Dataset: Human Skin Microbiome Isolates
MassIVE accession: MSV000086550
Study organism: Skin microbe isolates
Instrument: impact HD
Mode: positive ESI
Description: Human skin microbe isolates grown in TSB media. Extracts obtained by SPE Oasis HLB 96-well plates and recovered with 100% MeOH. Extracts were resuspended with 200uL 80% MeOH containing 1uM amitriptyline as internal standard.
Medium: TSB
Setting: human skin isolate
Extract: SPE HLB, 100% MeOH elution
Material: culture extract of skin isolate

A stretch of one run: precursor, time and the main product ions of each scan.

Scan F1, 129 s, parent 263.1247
msms = {70.032: 94, 84.050: 71, 91.023: 45, 93.040: 42, 103.025: 138, 116.044: 223, 120.054: 1000, 121.057: 71, 146.072: 272, 192.083: 79}

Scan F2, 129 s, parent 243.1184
msms = {70.031: 246, 84.013: 1000, 86.065: 571, 98.946: 404, 103.025: 183, 120.054: 465, 154.050: 341, 163.099: 167, 197.110: 300, 241.079: 193}

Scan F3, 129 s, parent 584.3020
msms = {115.060: 347, 127.061: 552, 129.076: 407, 155.059: 759, 171.055: 729, 189.068: 800, 227.123: 343, 286.127: 1000, 300.107: 351, 414.191: 486}

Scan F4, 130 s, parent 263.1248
msms = {70.032: 103, 84.050: 118, 86.067: 40, 103.026: 176, 116.044: 175, 120.054: 1000, 121.058: 72, 146.073: 195, 169.112: 39, 192.082: 59}

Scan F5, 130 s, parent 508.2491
msms = {70.031: 235, 86.029: 231, 110.044: 1000, 127.061: 314, 129.077: 259, 155.059: 368, 171.056: 315, 227.098: 553, 391.202: 265, 508.247: 474}

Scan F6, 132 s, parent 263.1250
msms = {70.031: 109, 84.050: 90, 86.065: 73, 103.026: 147, 116.044: 208, 120.054: 1000, 121.058: 73, 146.073: 140, 192.082: 47, 209.110: 42}

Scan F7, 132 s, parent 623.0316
msms = {331.943: 107, 393.963: 235, 413.970: 134, 415.967: 133, 455.983: 194, 475.989: 213, 477.986: 375, 540.004: 1000, 558.015: 306, 623.031: 855}

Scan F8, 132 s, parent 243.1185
msms = {70.032: 207, 84.013: 1000, 86.066: 742, 98.946: 187, 120.054: 415, 129.039: 141, 151.099: 97, 163.101: 254, 181.077: 100, 197.109: 270}

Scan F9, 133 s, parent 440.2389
msms = {70.032: 530, 127.061: 719, 129.077: 842, 155.059: 1000, 169.113: 651, 187.088: 592, 226.102: 442, 227.122: 447, 244.114: 717, 440.245: 568}

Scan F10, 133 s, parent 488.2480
msms = {70.032: 625, 120.054: 732, 129.077: 465, 147.053: 735, 183.129: 695, 217.116: 478, 244.114: 1000, 245.115: 371, 341.172: 691, 342.175: 457}

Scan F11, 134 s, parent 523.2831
msms = {127.061: 437, 129.077: 746, 153.079: 521, 155.059: 527, 171.055: 482, 210.106: 721, 238.103: 1000, 420.254: 738, 495.290: 917, 523.284: 773}

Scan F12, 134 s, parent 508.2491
msms = {70.032: 350, 110.044: 1000, 127.061: 364, 129.077: 525, 155.059: 487, 171.055: 480, 226.103: 263, 227.098: 510, 391.202: 292, 508.248: 388}

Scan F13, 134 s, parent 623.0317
msms = {171.056: 114, 393.964: 223, 413.971: 131, 415.966: 124, 455.983: 195, 475.990: 214, 477.985: 353, 540.004: 1000, 558.015: 315, 623.031: 887}

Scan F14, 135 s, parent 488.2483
msms = {70.032: 538, 120.054: 725, 129.077: 388, 147.053: 791, 183.129: 736, 217.116: 420, 244.114: 1000, 245.114: 356, 341.173: 678, 342.175: 526}

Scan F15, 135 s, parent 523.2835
msms = {96.051: 398, 129.077: 373, 153.080: 490, 155.059: 402, 183.129: 370, 210.106: 512, 238.103: 890, 420.255: 771, 495.289: 1000, 523.284: 788}

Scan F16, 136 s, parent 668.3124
msms = {127.060: 370, 129.077: 328, 155.059: 481, 171.055: 344, 183.129: 1000, 189.068: 428, 286.128: 539, 665.364: 291, 666.344: 339, 668.312: 781}

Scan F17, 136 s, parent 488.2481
msms = {70.032: 660, 120.054: 711, 127.061: 359, 129.077: 462, 147.053: 767, 183.129: 723, 217.116: 478, 244.114: 1000, 341.172: 611, 342.175: 490}

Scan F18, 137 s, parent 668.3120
msms = {127.061: 516, 129.077: 478, 155.059: 626, 171.055: 441, 183.129: 1000, 189.068: 657, 211.126: 324, 286.127: 586, 666.348: 431, 668.313: 882}

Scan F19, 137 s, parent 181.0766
msms = {70.032: 156, 84.013: 81, 98.031: 73, 98.946: 46, 115.027: 42, 125.045: 1000, 126.049: 65, 135.067: 89, 153.080: 193, 181.077: 838}

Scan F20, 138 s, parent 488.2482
msms = {70.032: 602, 104.025: 400, 120.054: 668, 129.077: 460, 147.053: 893, 183.129: 852, 217.116: 397, 244.114: 1000, 341.173: 667, 342.175: 525}

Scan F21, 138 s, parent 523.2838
msms = {96.051: 427, 129.077: 494, 153.080: 542, 155.059: 517, 183.129: 467, 210.106: 599, 238.103: 1000, 420.254: 862, 495.289: 981, 523.284: 900}

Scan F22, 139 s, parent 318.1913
msms = {70.032: 63, 72.048: 121, 84.050: 75, 86.066: 110, 110.043: 76, 114.064: 165, 120.054: 63, 129.077: 74, 159.090: 1000, 173.107: 69}

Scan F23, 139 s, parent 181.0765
msms = {70.032: 167, 84.013: 71, 98.945: 62, 122.058: 64, 125.045: 1000, 126.050: 55, 135.067: 134, 153.079: 109, 163.065: 33, 181.077: 938}

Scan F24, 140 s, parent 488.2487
msms = {70.032: 518, 104.024: 468, 120.055: 464, 147.053: 971, 183.129: 1000, 244.114: 721, 260.146: 379, 341.173: 491, 342.175: 584, 357.203: 428}

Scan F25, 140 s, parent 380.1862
msms = {70.032: 194, 129.077: 161, 130.025: 542, 147.053: 285, 183.130: 138, 255.094: 184, 272.122: 1000, 273.124: 134, 315.167: 543, 375.173: 391}

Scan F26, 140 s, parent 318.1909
msms = {70.032: 61, 72.047: 137, 84.049: 83, 86.066: 109, 110.044: 87, 114.064: 162, 120.054: 60, 129.076: 85, 159.090: 1000, 160.094: 67}

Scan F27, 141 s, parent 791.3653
msms = {129.077: 622, 155.059: 324, 171.055: 339, 286.127: 300, 299.160: 292, 483.254: 268, 614.294: 376, 632.307: 516, 676.297: 487, 791.364: 1000}

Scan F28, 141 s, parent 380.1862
msms = {70.032: 189, 84.013: 148, 129.077: 156, 130.025: 557, 147.053: 297, 183.129: 146, 255.095: 167, 272.122: 1000, 315.167: 502, 375.173: 385}

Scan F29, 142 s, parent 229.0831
msms = {70.032: 44, 115.027: 57, 125.045: 432, 153.080: 107, 158.073: 50, 181.077: 1000, 182.076: 60, 183.072: 896, 184.075: 73, 229.080: 59}

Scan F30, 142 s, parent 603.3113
msms = {70.032: 118, 129.077: 108, 147.053: 165, 155.059: 130, 169.113: 137, 171.055: 115, 197.110: 189, 244.114: 1000, 245.117: 150, 603.313: 190}

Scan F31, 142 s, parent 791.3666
msms = {127.060: 300, 129.077: 520, 155.059: 441, 171.056: 396, 286.126: 395, 299.159: 273, 614.295: 355, 632.307: 467, 676.297: 449, 791.364: 1000}

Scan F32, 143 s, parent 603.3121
msms = {70.032: 123, 127.061: 102, 136.051: 120, 147.053: 193, 169.112: 162, 171.055: 117, 197.109: 202, 244.114: 1000, 245.117: 155, 603.312: 208}

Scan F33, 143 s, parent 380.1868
msms = {70.032: 301, 110.044: 234, 115.060: 213, 129.077: 409, 130.024: 583, 147.052: 282, 183.129: 227, 272.122: 1000, 315.167: 440, 375.173: 352}

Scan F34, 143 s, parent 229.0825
msms = {115.027: 72, 125.045: 298, 142.041: 51, 153.079: 73, 181.077: 641, 182.065: 53, 183.072: 1000, 184.075: 89, 229.081: 47}

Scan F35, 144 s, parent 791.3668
msms = {127.061: 448, 129.076: 699, 155.059: 498, 171.056: 618, 189.068: 482, 286.127: 599, 632.308: 539, 676.298: 435, 789.386: 422, 791.365: 1000}

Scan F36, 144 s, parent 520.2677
msms = {70.032: 639, 86.029: 392, 115.060: 378, 127.061: 542, 129.077: 705, 155.059: 676, 171.055: 682, 183.129: 1000, 226.102: 345, 430.223: 802}

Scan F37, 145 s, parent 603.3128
msms = {70.032: 77, 136.051: 91, 147.053: 182, 169.112: 148, 197.110: 192, 233.112: 75, 244.114: 1000, 245.117: 148, 407.185: 92, 603.312: 191}

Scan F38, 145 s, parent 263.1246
msms = {70.032: 107, 86.029: 48, 103.025: 147, 116.044: 152, 120.054: 1000, 121.058: 77, 160.090: 47, 170.047: 96, 170.075: 54, 187.103: 47}

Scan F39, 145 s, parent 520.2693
msms = {70.032: 703, 115.059: 504, 127.061: 751, 129.077: 793, 143.057: 514, 143.094: 584, 155.059: 1000, 171.056: 856, 183.129: 676, 226.102: 544}

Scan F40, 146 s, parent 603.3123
msms = {70.032: 111, 136.051: 107, 147.053: 181, 155.059: 95, 169.112: 147, 171.055: 91, 197.110: 194, 244.114: 1000, 245.117: 143, 603.311: 170}

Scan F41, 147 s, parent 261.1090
msms = {70.032: 73, 84.050: 43, 86.029: 64, 103.026: 113, 116.044: 117, 120.054: 1000, 121.057: 67, 160.089: 52, 170.047: 117, 170.076: 56}

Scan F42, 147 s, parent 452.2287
msms = {70.032: 396, 86.066: 350, 127.061: 357, 129.077: 1000, 133.036: 808, 143.094: 522, 155.059: 486, 171.055: 398, 189.067: 382, 245.080: 710}

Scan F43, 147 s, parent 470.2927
msms = {70.032: 550, 86.066: 357, 127.061: 396, 129.077: 638, 147.053: 595, 155.058: 427, 171.056: 486, 183.129: 1000, 189.067: 446, 211.126: 629}

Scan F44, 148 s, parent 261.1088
msms = {86.029: 70, 103.026: 146, 116.043: 88, 120.054: 1000, 121.058: 80, 160.089: 106, 170.047: 157, 170.076: 84, 187.102: 74, 215.101: 50}

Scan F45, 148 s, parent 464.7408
msms = {70.032: 540, 86.029: 592, 115.059: 459, 127.061: 574, 129.077: 943, 143.058: 458, 147.053: 576, 155.059: 653, 171.055: 1000, 189.068: 588}

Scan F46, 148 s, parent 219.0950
msms = {91.024: 96, 103.026: 233, 105.042: 44, 113.008: 151, 120.054: 1000, 121.058: 47, 128.034: 131, 129.045: 48, 146.072: 228}

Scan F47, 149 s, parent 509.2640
msms = {70.032: 471, 86.029: 376, 86.066: 347, 115.060: 402, 127.061: 792, 129.077: 652, 143.058: 349, 155.059: 1000, 171.056: 666, 189.067: 569}

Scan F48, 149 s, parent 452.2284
msms = {70.032: 351, 86.065: 399, 115.060: 323, 127.061: 329, 129.077: 1000, 143.094: 417, 155.059: 417, 171.055: 451, 183.130: 361, 189.068: 342}

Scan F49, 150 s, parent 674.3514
msms = {147.053: 121, 227.086: 41, 233.113: 134, 244.114: 1000, 245.117: 130, 261.109: 81, 268.152: 52, 407.186: 45, 504.242: 178, 505.244: 62}

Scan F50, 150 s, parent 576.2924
msms = {70.032: 365, 86.029: 412, 86.065: 375, 127.061: 414, 129.076: 760, 155.059: 450, 171.055: 900, 242.099: 398, 358.691: 1000, 359.192: 384}

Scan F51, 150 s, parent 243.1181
msms = {84.013: 589, 86.065: 441, 120.054: 207, 123.001: 255, 139.033: 222, 166.047: 272, 167.031: 189, 184.060: 196, 199.072: 181, 227.068: 1000}

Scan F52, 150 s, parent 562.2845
msms = {70.031: 378, 86.029: 494, 86.065: 411, 115.059: 395, 127.061: 722, 129.077: 920, 143.058: 472, 155.059: 814, 171.055: 1000, 189.067: 545}

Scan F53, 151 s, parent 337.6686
msms = {70.032: 246, 72.048: 160, 130.025: 294, 136.051: 194, 143.094: 659, 147.053: 518, 227.087: 216, 233.112: 454, 244.114: 1000, 261.109: 152}

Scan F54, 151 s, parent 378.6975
msms = {70.032: 328, 84.050: 350, 110.044: 903, 127.061: 406, 129.077: 869, 155.059: 533, 166.040: 413, 234.108: 280, 251.135: 440, 263.125: 1000}

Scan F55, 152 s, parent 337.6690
msms = {70.032: 282, 72.048: 177, 130.024: 333, 136.051: 240, 143.094: 676, 147.053: 604, 227.086: 226, 233.112: 494, 244.114: 1000, 261.110: 161}

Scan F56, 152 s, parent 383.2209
msms = {70.032: 173, 86.066: 94, 116.044: 112, 127.061: 1000, 129.077: 67, 155.059: 988, 156.061: 83, 173.071: 66, 183.129: 118, 215.121: 74}

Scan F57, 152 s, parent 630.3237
msms = {129.077: 160, 147.053: 198, 171.055: 138, 197.110: 166, 217.101: 230, 244.114: 1000, 245.117: 176, 312.181: 169, 411.254: 188, 630.324: 232}

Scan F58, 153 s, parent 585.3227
msms = {148.037: 174, 169.112: 211, 197.110: 307, 198.106: 247, 226.102: 1000, 325.176: 258, 339.193: 288, 486.252: 535, 487.255: 166, 585.323: 404}

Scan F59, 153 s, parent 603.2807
msms = {70.032: 169, 147.053: 519, 171.055: 351, 183.129: 1000, 211.126: 457, 219.063: 271, 247.060: 205, 260.147: 267, 357.204: 640, 358.207: 166}

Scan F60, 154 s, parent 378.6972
msms = {70.031: 237, 84.050: 273, 110.044: 741, 120.054: 219, 129.077: 802, 166.039: 392, 223.138: 180, 234.107: 239, 251.135: 391, 263.125: 1000}
